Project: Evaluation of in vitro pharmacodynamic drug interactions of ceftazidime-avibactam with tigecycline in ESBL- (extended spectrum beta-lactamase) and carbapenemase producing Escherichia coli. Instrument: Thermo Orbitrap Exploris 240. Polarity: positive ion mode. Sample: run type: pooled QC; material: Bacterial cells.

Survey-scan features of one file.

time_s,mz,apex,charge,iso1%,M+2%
101,197.1284,6.3e6,-,-,-
101,247.1110,6.1e6,-,-,-
101,225.1233,6.0e6,-,-,-
101,324.1916,5.2e6,-,-,-
101,328.1865,4.7e6,1,19,-
101,295.1109,4.7e6,-,-,-
101,211.1076,4.5e6,-,-,-
101,390.2022,4.1e6,-,-,-
101,201.1232,3.7e6,-,-,-
101,620.3647,3.6e6,1,33,-
101,261.0902,3.3e6,-,-,-
101,290.1133,3.2e6,-,-,-
101,330.2022,2.7e6,-,-,-
101,183.1127,2.6e6,-,-,-
101,572.3649,2.6e6,1,39,-
101,782.5014,2.3e6,-,-,-
101,326.1709,2.3e6,-,-,-
101,272.1028,2.2e6,-,-,-
101,242.1498,1.9e6,-,-,-
101,600.3960,1.9e6,1,29,-
101,424.2441,1.8e6,-,-,-
101,455.3224,1.8e6,-,-,-
101,277.1544,1.7e6,-,-,-
101,372.2126,1.7e6,-,-,-
101,699.4642,1.7e6,-,-,-
101,364.1844,1.6e6,-,-,-
101,365.1705,1.6e6,-,-,-
101,189.1021,1.6e6,-,-,-
101,228.1341,1.6e6,-,-,-
101,123.0551,1.4e6,-,-,-
101,219.1490,1.4e6,-,-,-
101,378.1483,1.4e6,-,-,-
101,568.2970,1.3e6,-,-,-
101,618.3516,1.2e6,-,-,-
101,287.1599,1.2e6,-,-,-
101,215.1753,1.1e6,-,-,-
101,657.4175,1.1e6,-,-,-
101,310.2123,1.1e6,-,-,-
101,323.1963,1.0e6,-,-,-
101,380.1579,9.8e5,-,-,-
101,233.0954,9.5e5,-,-,-
101,231.1127,8.9e5,-,-,-
101,337.2231,8.8e5,-,-,-
101,197.0919,8.7e5,-,-,-
101,249.1231,8.0e5,-,-,-
101,308.1603,7.5e5,-,-,-
101,84.0429,7.0e5,-,-,-
101,223.1076,6.7e5,-,-,-
101,478.2544,6.6e5,-,-,-
102,181.0971,8.3e6,-,-,-
102,210.1348,7.2e6,-,-,-
102,412.2229,7.1e6,1,25,-
102,489.2738,6.1e6,1,27,-
102,229.1181,2.9e6,-,-,-
102,669.4173,2.4e6,-,-,-
102,60.0443,2.2e6,-,-,-
102,443.3228,2.2e6,-,-,-
102,126.0548,2.0e6,-,-,-
102,683.4330,2.0e6,1,46,-
102,685.4490,1.7e6,1,41,-
102,482.2968,1.3e6,-,-,-
102,187.1075,1.1e6,-,-,-
102,249.1595,9.4e5,-,-,-
102,634.3804,6.7e5,-,-,-
102,150.0912,6.4e5,-,-,-
103,185.0919,8.5e6,-,-,-
103,276.1340,1.9e6,-,-,-
103,552.3750,1.6e6,-,-,-
103,171.1491,1.4e6,-,-,-
103,259.1074,1.1e6,-,-,-
103,169.1334,1.0e6,-,-,-
103,452.2768,9.6e5,-,-,-
103,330.2295,6.1e5,-,-,-
104,227.1026,6.1e6,1,11,-
104,406.1971,5.0e6,1,25,-
104,209.0919,3.6e6,-,-,-
104,768.5217,1.8e6,1,40,-
104,371.1811,1.3e6,-,-,-
104,245.1787,1.2e6,-,-,-
104,655.4380,1.2e6,1,33,-
104,303.1548,9.7e5,-,-,-
104,364.1289,9.4e5,-,-,-
105,382.1396,3.9e6,1,21,-
105,195.1126,1.6e6,-,-,-
105,220.1178,1.1e6,-,-,-
105,226.1185,1.0e6,-,-,-
105,245.1774,1.0e6,-,-,-
105,650.3751,9.4e5,1,51,-
105,247.1897,7.9e5,-,-,-
105,626.3173,7.1e5,1,56,-
105,150.0774,6.8e5,-,-,-
105,263.1499,6.7e5,-,-,-
106,643.4380,1.3e6,1,53,-
106,881.6055,1.0e6,1,50,-
106,156.1130,8.4e5,-,-,-
107,120.0806,1.3e6,-,-,-
107,369.1654,1.0e6,-,-,-
107,629.3744,1.0e6,1,36,-
107,129.0657,8.1e5,-,-,-
107,351.1548,8.0e5,-,-,-
